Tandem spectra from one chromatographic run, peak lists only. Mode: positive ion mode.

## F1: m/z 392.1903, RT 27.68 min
100.0470   100
100.1042   5
101.0179   6
124.0606   30
127.8687   4
136.9303   16
145.0627   15
147.0814   26
166.0326   5
167.0219   18
167.0586   5
168.1670   14
168.8890   4
173.9270   4
183.9732   4
189.0489   23
208.9659   14
214.8532   7
227.0828   27
232.8596   36
232.9238   5
238.2578   4
238.8944   4
239.2662   4
293.8121   4
301.1536   12
347.9039   4

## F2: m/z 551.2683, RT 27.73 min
100.0451   100
101.0526   5
111.0800   20
123.0444   29
138.9959   10
160.7954   5
166.0915   31
179.0728   12
190.0557   5
219.0761   24
225.1051   8
236.9949   5
250.0497   23
253.1402   18
262.9377   10
275.0957   18
293.6825   4
294.0555   9
299.8232   10
307.7821   22
308.1454   14
309.0895   5
310.1651   6
320.9700   12
321.0182   5
328.1232   7
345.0190   14
345.0706   8
349.7932   35
359.7368   4
376.1813   18
387.1553   11
435.1050   18
442.7870   5
443.7371   16
494.0110   10

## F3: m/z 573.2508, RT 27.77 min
100.0473   1
102.0495   1
187.1232   2
211.0903   1
216.8727   2
252.1419   5
253.0933   4
271.1173   5
272.1128   1
289.1315   1
317.0948   1
325.1090   2
326.1137   2
326.1684   1
328.8262   1
342.9804   1
343.1329   31
343.3582   1
344.1400   6
345.1517   1
458.1631   1
487.2024   1
489.1945   1
501.2290   20
502.2253   6
502.3342   1
517.2311   1
529.2250   1
568.6081   1
569.0521   1
573.2485   100

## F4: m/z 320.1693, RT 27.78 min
100.0492   100
101.0572   15
102.9795   11
105.0710   24
109.0256   6
116.8842   3
116.9472   9
117.9277   42
118.9177   11
125.0584   41
128.8652   47
130.0657   19
134.8904   27
138.9163   12
139.0667   24
145.0159   44
146.9900   4
157.0394   11
157.1256   4
159.9219   3
161.9336   7
184.9114   8
189.0453   5
202.9010   17
215.8625   41
215.9637   5
231.8685   4
258.8748   4
261.1485   4
279.0772   4
287.7808   4

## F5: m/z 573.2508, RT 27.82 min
166.0526   1
234.0720   1
247.0928   2
253.1077   4
271.1089   6
272.1088   4
289.1143   1
293.1631   2
321.6665   1
343.1336   33
344.1372   6
344.2657   1
344.3166   1
344.8934   1
345.1458   1
413.1815   1
429.2233   1
447.7188   1
485.2036   3
501.2280   12
502.0975   1
502.2221   5
503.2361   2
503.7089   1
506.6878   1
507.3115   1
515.2045   2
567.9301   1
573.2487   100

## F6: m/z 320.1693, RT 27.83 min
100.0478   100
107.0864   14
117.0018   13
117.0328   5
118.0887   9
122.9638   9
125.0567   48
134.0936   14
139.0678   32
140.9483   19
143.0825   14
143.9187   11
146.9381   12
148.8338   14
152.8982   33
156.0887   24
156.1272   5
157.9006   38
158.0524   5
171.8994   12
184.9111   11
188.9218   11
198.9081   5
202.9091   47
220.9194   38
220.9795   4
224.0768   6
229.1153   34
237.2031   9
244.8693   18
256.9796   23
257.2119   4
261.1933   4
262.7348   19

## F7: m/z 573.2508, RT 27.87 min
116.1206   1
138.0255   1
181.0429   2
185.0682   4
198.1237   1
211.9903   1
253.1095   6
271.1118   11
271.1666   1
272.1130   2
325.1263   5
341.0906   1
343.1341   34
344.1332   7
344.2880   1
345.0436   1
345.1397   1
366.1519   1
377.0859   1
382.7283   2
388.1732   1
413.1904   1
425.2840   1
429.2070   2
430.2174   1
442.1660   2
443.7931   1
458.2185   2
459.2065   1
501.2342   20
502.2329   5
502.9781   1
503.2399   2
515.2090   1
517.2146   1
573.2498   100

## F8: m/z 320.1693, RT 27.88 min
100.0466   100
101.0529   31
107.0464   21
107.1116   6
111.0128   62
125.0558   7
126.8478   5
149.9194   8
161.0910   32
171.0740   21
184.9361   16
185.1244   26
189.0613   11
190.0005   5
202.9115   46
202.9643   13
205.1104   24
214.8610   39
220.9148   14
232.8677   40
243.9200   7
263.7345   6

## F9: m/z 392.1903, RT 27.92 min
100.0442   100
101.0478   12
109.0231   42
112.8997   27
113.8828   13
121.1072   5
124.0597   8
136.0642   6
137.1019   3
142.0717   12
151.0505   8
164.9401   3
173.0563   11
173.1051   4
199.1224   24
205.0263   5
216.8684   12
218.8694   19
220.8624   21
220.9133   11
221.0716   27
221.1134   9
229.1143   21
234.1223   7
236.1451   7
238.8342   14
256.0889   20
266.7634   35
269.8383   10
274.8405   18
287.8057   9
292.8448   25
335.8344   3
349.0829   3

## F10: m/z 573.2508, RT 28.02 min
102.0476   1
113.0590   3
131.0440   1
177.0369   1
185.0946   3
203.0762   2
204.0750   2
225.0651   2
253.1009   1
255.1054   1
257.1371   1
271.1124   2
272.1046   2
289.1310   1
315.1323   1
325.1309   3
337.1285   1
343.1378   34
343.2673   1
344.1352   8
351.7910   2
356.9607   1
415.2999   1
428.7287   1
485.2004   1
486.1956   1
487.2354   1
501.2289   12
502.2397   7
502.5102   1
529.2337   1
530.2277   1
573.2471   100

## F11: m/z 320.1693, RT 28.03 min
100.0499   100
101.0598   32
101.9206   24
125.0555   36
125.0824   6
126.0674   22
129.8377   4
130.8775   11
131.0721   7
138.8871   5
143.1078   7
146.0181   26
150.9820   40
158.1107   11
159.1112   10
159.8947   35
166.0700   11
168.8965   20
176.8761   24
186.9080   38
186.9785   6
187.9730   32
193.0969   15
202.9111   7
203.1127   4
209.9673   5
222.0889   6
229.8156   11
249.9990   11
284.2845   5

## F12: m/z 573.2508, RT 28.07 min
112.0477   1
113.0595   1
115.0739   1
167.0753   1
197.2357   1
237.1012   1
253.1053   1
271.1123   4
272.1202   1
291.0786   1
295.0823   1
325.1191   2
338.8634   1
343.1341   30
343.2277   1
344.1427   5
345.1255   1
347.1477   2
361.1506   1
429.1989   1
430.2268   1
440.7386   1
457.1963   1
485.1953   2
501.2296   7
502.2291   3
503.2404   1
510.2428   1
555.2787   1
573.2510   100

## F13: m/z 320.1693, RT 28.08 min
100.0463   100
100.0996   4
102.8564   4
116.9159   18
120.0824   11
120.1434   4
121.9337   4
123.0383   18
127.0468   4
129.9094   9
132.1033   3
141.9194   18
152.9014   17
162.8992   7
170.8631   7
170.9352   4
171.1383   4
174.1214   4
176.1082   3
185.7985   3
193.0257   20
194.0062   3
202.9055   18
202.9346   6
203.0689   12
203.2168   4
210.9112   13
218.1336   13
221.9043   9
228.0878   6
254.0149   5
261.0592   8
316.7512   3

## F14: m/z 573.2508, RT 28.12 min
110.0613   3
115.0772   1
133.0842   1
169.0386   4
170.1383   2
191.0665   1
203.0149   1
211.1038   1
213.0738   2
253.1052   2
269.0969   1
271.0143   1
271.1035   4
272.1124   2
277.1378   3
315.8303   1
317.1047   1
325.1139   7
326.0965   1
343.1337   30
344.1420   8
366.1715   1
373.2079   1
413.1495   3
415.1700   2
428.9360   1
428.9807   1
458.1981   2
501.2263   11
502.2266   7
502.7013   1
503.2239   2
503.2790   1
504.7068   1
518.0709   1
573.2492   100

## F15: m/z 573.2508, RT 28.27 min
134.0889   1
138.0610   1
161.1206   1
253.1083   1
271.1146   7
289.1183   1
320.0724   2
325.1211   2
326.1372   2
343.0652   1
343.1333   45
344.1253   3
345.1383   2
370.2120   1
413.1589   1
429.2287   1
475.2113   2
485.2282   2
486.1861   1
501.2283   14
502.2419   2
503.2300   1
503.5328   1
573.2513   100

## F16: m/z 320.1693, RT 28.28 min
100.0499   100
100.9964   3
102.0071   5
105.0858   7
116.0132   2
121.0677   4
122.9249   4
125.0629   21
128.8794   3
144.0594   3
157.8934   13
157.9481   7
158.1114   15
158.9093   26
170.9923   15
173.9165   23
174.0764   3
180.9169   29
181.7978   3
182.9107   8
187.1341   37
187.2014   3
187.8838   3
194.0522   4
202.9056   15
207.0477   3
215.8788   17
216.8609   19
216.9997   2
228.8783   13
228.9489   4
240.8278   6
252.9605   2
287.9946   2

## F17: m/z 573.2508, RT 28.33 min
100.0439   1
101.0457   2
133.0811   1
137.0592   1
213.1069   1
237.0725   1
253.1103   1
254.1106   2
255.0817   1
268.7604   1
272.1181   2
310.8585   1
325.1176   2
326.1362   2
343.1380   31
343.7112   1
344.1367   7
345.1304   1
346.1454   1
387.1555   1
390.4073   1
485.2099   1
486.2038   2
501.2277   13
502.2335   3
503.2200   2
504.3299   1
518.4986   1
543.2443   2
573.2533   100

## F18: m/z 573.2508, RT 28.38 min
140.0656   1
220.0690   1
253.1103   1
256.9584   1
264.1268   1
269.0977   1
271.1098   2
289.1254   1
320.7947   1
325.1158   1
343.1360   21
343.7396   1
344.1382   6
344.7771   1
345.1695   1
351.0759   1
375.0459   1
394.7632   1
423.2140   1
458.1951   1
485.1990   1
501.2318   11
502.2343   6
519.2360   1
519.2944   1
573.2514   100

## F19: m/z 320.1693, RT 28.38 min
100.0479   100
100.1102   3
100.1364   4
102.0452   5
105.0687   11
107.0848   32
107.1151   9
109.0594   19
117.8610   3
126.0562   5
131.0954   8
134.9022   3
140.9538   8
141.8772   4
142.0081   4
143.0278   3
171.0661   3
189.1571   4
189.1885   3
194.0249   6
199.9481   8
202.9107   39
215.9130   3
216.0905   7
219.9719   4
241.1516   24
254.7770   3

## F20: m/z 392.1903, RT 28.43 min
100.0477   100
100.0959   8
101.0435   7
112.9821   3
122.9820   13
128.9364   13
128.9718   5
136.0567   17
138.9008   4
140.0827   9
140.1111   3
149.0004   15
156.8683   15
169.9424   3
172.8553   3
195.9806   5
213.0892   3
216.8665   8
220.8706   10
227.8573   16
228.0562   3
232.8710   34
249.1162   19
249.2323   3
256.0295   29
258.0710   9
275.2552   3
279.1220   9
336.3277   4
352.7916   3
383.6747   3

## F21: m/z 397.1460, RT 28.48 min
101.0528   100
110.0624   40
115.0787   66
121.0579   100
123.0095   10
123.0794   42
142.1548   34
154.9777   43
157.1012   29
159.8262   9
164.8689   8
172.9337   20
172.9688   11
181.0515   9
211.0786   9
214.8588   32
233.1062   16
237.1126   51
258.0883   14
264.8653   36
270.8214   49
270.9414   10
278.1427   13
294.8927   9
298.8749   38
352.3186   9

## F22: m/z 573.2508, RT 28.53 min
179.0247   2
182.0455   1
253.0984   1
271.1183   4
272.1187   3
285.0690   1
294.8571   1
322.1484   1
325.1250   2
343.1371   38
344.1377   1
345.1494   2
385.1698   2
406.7381   1
407.1556   1
413.1623   3
431.1463   1
485.1958   3
486.1927   2
487.1795   1
501.2335   7
502.2389   3
503.1671   1
571.6935   1
573.2496   100

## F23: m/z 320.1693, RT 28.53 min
100.0497   100
100.1235   3
101.0484   8
101.1278   2
102.0741   3
109.1068   5
112.9483   13
123.0459   12
123.1143   29
125.0564   8
129.1676   3
131.0761   2
132.9240   5
135.1190   6
144.9021   10
146.9305   11
158.0520   16
173.0548   13
176.8907   7
200.9243   3
202.9051   15
220.1313   4
220.8477   4
220.9187   5
239.8421   2
241.0413   4
253.8626   2
257.9561   3

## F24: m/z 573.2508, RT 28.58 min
133.0899   1
191.2176   1
210.0735   1
213.0684   3
235.1151   2
253.1048   2
255.0187   1
255.1695   2
271.1025   2
272.1238   2
328.0720   1
343.1363   22
343.2967   1
343.6984   1
344.1428   4
378.0945   1
430.2216   1
441.7892   1
458.2327   1
485.2025   2
485.3727   1
486.1797   2
500.7424   1
501.2309   12
502.0650   1
502.2222   5
503.2260   1
518.2356   1
545.1691   1
573.2501   100

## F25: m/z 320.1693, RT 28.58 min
100.0478   100
100.8747   3
110.0923   9
125.0731   7
130.8911   11
144.9122   11
173.0686   2
181.9508   8
188.9062   6
189.9358   4
197.1288   14
198.9286   5
202.9151   9
204.9426   2
220.9160   12
220.9760   5
243.8782   5

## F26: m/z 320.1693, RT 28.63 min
100.0474   100
100.1356   7
106.0668   34
111.8899   18
121.0636   7
125.0587   10
127.0351   8
133.0218   7
135.0371   26
140.9146   21
140.9476   16
148.9098   10
150.8250   5
158.8870   8
166.1050   3
168.8937   14
169.9953   16
171.0668   7
189.0852   8
197.8553   7
198.0377   3
202.9022   16
213.8241   8
214.8525   14
260.0301   11
274.8387   7
288.2456   3
302.1827   7

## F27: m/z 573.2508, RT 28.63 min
101.0519   1
120.0798   1
123.0393   1
188.0936   2
215.0863   1
227.0928   1
252.9187   2
253.1020   1
271.1106   6
325.1151   4
335.1618   2
337.3836   1
340.2807   1
343.1369   25
343.3524   1
344.0070   2
344.1323   9
344.6782   2
345.1353   1
386.1373   1
397.1471   1
413.1691   2
414.1848   1
429.1922   1
443.1399   1
474.2166   2
485.1858   3
486.2087   1
501.2353   15
502.2371   4
503.3930   1
503.8926   1
520.9514   3
570.6823   1
573.2529   100

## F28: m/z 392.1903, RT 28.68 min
100.0470   100
100.0940   5
107.0800   18
125.9563   16
130.8675   21
136.0549   7
147.1139   5
150.0510   13
150.1225   3
159.1128   6
167.1141   13
172.8522   20
172.8962   4
174.8927   19
190.1092   4
208.1044   6
209.0918   16
214.0349   18
216.8564   10
217.0821   13
219.7645   3
222.0800   16
228.8796   5
237.0400   3
251.0661   4
274.8299   17
300.8496   3
308.8452   11
313.6633   3
318.8506   15
321.6519   3
344.2864   3
354.9780   5
362.2516   3

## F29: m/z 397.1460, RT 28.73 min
109.0308   5
115.0768   9
119.0853   43
120.0842   47
121.0515   57
125.0643   100
131.0499   37
145.0314   18
159.0469   6
161.0220   40
162.1958   5
167.7987   8
179.0890   7
179.1124   7
203.0965   5
205.0649   23
220.9299   13
222.9513   6
226.0200   54
226.2051   8
231.8533   27
232.8786   8
235.1488   5
260.9112   6
272.2526   7
274.2750   51
279.2219   5
280.0532   7
289.2185   5
309.8246   28
311.8712   5

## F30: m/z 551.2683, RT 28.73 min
100.0460   100
100.9610   5
110.1514   6
113.0603   33
114.0946   59
119.0604   5
121.0666   33
121.8815   5
146.0822   5
147.0756   43
147.1358   10
148.1254   8
164.0999   35
164.9156   5
211.1319   15
239.8687   5
283.1695   15
307.0479   9
327.7799   7
341.7226   5
360.6627   5
377.2769   6
441.1267   12
442.1580   22
442.2693   5
445.7009   15
477.2943   9
511.8169   5

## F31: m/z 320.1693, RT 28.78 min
100.0470   100
104.1260   3
111.0424   3
112.9896   7
116.9906   5
117.0731   5
125.0523   11
125.0827   2
140.9555   6
144.9083   7
153.0511   15
153.0919   3
160.1125   4
162.0063   2
171.0641   15
175.8662   5
181.9921   3
190.8651   11
197.0158   5
200.9338   8
202.9030   64
202.9782   2
215.1003   7
215.8690   5
220.9305   6
228.0734   11
232.8635   3
271.0074   2

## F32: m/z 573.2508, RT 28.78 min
133.0874   1
143.0742   1
187.1313   1
204.0947   1
271.1093   5
272.1118   3
321.1188   1
325.1212   1
326.0950   1
330.7903   1
342.7441   1
343.1324   24
343.6795   1
343.7105   1
343.8902   1
344.1418   7
345.1448   2
385.1475   1
413.1916   1
457.2209   1
471.1767   1
484.4793   1
485.1808   1
491.1748   1
501.2339   12
501.4011   1
502.2371   4
503.2367   2
503.5332   1
503.6006   1
511.2240   1
568.9819   1
573.2512   100

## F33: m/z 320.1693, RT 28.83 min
100.0475   100
100.1088   6
100.9475   6
112.9653   9
120.8879   33
132.9545   3
136.1819   4
150.9081   40
150.9586   4
157.0174   29
159.8922   12
162.8307   8
165.0540   7
199.9221   4
202.9097   15
202.9896   11
212.8706   9
213.8330   15
213.9242   3
240.1658   3
254.9934   3
308.3028   4

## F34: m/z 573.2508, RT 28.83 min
124.0405   2
153.0885   1
169.0224   1
181.0415   1
236.8852   1
239.0859   1
253.2615   1
271.1143   6
278.0473   1
291.1345   1
298.0991   1
319.1933   1
325.1200   2
336.7930   2
342.8098   1
343.0177   3
343.1342   35
344.1372   7
344.7258   1
345.1306   2
346.8121   1
413.1716   1
456.1464   1
457.2089   1
457.7327   1
479.2113   1
485.1768   3
501.2307   12
502.2278   3
503.2352   1
573.2499   100

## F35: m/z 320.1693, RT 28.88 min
100.0485   75
101.0448   22
101.0930   15
104.0500   19
105.0730   14
119.0273   46
119.0668   6
121.0739   9
125.0568   83
125.1067   8
128.8681   16
130.8817   8
131.9874   14
138.9737   28
146.9489   14
152.9202   8
156.0294   6
159.1115   23
159.1448   7
160.9577   21
162.0500   6
171.0643   100
173.8595   8
181.0883   17
184.8938   46
187.0616   9
189.0562   24
202.9112   63
225.9447   6
228.1096   26
243.8795   44
257.2670   10
261.2026   6
271.0067   8
314.7854   22

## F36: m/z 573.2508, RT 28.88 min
111.0405   2
174.0495   1
222.8885   1
254.1120   1
262.1426   1
271.1092   2
273.1201   1
305.0836   1
325.1210   3
342.1700   1
343.1344   25
343.3520   1
344.1339   2
367.7931   1
371.1124   2
429.1806   1
457.2065   2
458.2137   1
501.2268   16
501.6723   1
502.2312   2
502.4888   1
503.1620   1
573.2488   100

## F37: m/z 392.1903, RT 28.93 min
100.0483   100
105.0682   30
109.0633   17
117.9765   5
127.0432   16
127.0759   5
139.0730   3
144.0342   7
144.0912   3
169.9102   2
170.8615   9
188.0348   17
188.0937   3
189.0311   3
212.8317   5
215.8671   26
217.0356   12
220.0022   2
229.1250   4
230.0711   10
237.9178   4
252.0599   2
254.9753   8
276.0156   2
314.6956   3
319.3559   3
325.3992   3
351.4076   2
351.9618   5
368.1473   3

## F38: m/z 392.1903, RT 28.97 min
100.0454   100
115.0521   8
116.0674   3
127.0733   13
132.0847   5
132.9882   9
134.9557   9
142.0647   17
145.0666   6
147.8446   7
149.0617   9
152.0435   23
157.9626   17
162.0601   8
163.0398   22
164.0974   12
166.9329   15
186.9147   7
186.9454   4
187.8367   4
192.8626   16
202.8925   14
214.8430   29
215.1024   8
216.0068   6
224.1840   4
231.0964   6
238.8845   22
247.1182   11
258.8587   21
263.0067   6
268.8754   9
268.9157   9
284.8275   4
338.2169   3
341.2747   4

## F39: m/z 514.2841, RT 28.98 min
100.0486   100
109.0953   17
114.1005   5
117.0487   14
119.0890   36
126.0191   16
131.1141   4
134.0817   27
158.0002   5
163.0654   15
202.0656   23
231.1026   17
251.0954   4
254.9232   3
279.8444   4
280.0627   5
292.8427   6
294.7915   14
335.7469   3
339.8274   25
348.9421   4
364.0694   9
364.1281   5
364.7952   18
371.2339   16
385.1311   8
391.4619   8
421.7505   9
421.7927   6
421.9459   4
426.2587   3
442.7147   4
473.2339   5
474.9468   4
477.3983   5
511.7351   3

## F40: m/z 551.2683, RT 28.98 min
100.0471   100
129.0534   33
144.0894   5
153.0651   8
172.9620   4
176.0361   21
176.9997   16
186.8185   15
186.9767   25
224.1391   5
246.8791   4
255.1040   6
260.8049   5
265.8210   6
278.8882   14
279.1013   19
296.0341   55
296.0950   30
296.1456   49
313.8204   9
330.8491   23
331.8025   4
349.9693   4
369.6874   6
376.7545   5
380.3852   4
400.0371   5
419.8333   21
419.9023   4
436.7384   27
439.2286   15
457.1029   4
462.7503   10
483.1031   5
535.2592   7

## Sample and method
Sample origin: Homo sapiens
Instrument: 6530 QTOF
Time: 0 h
Dataset: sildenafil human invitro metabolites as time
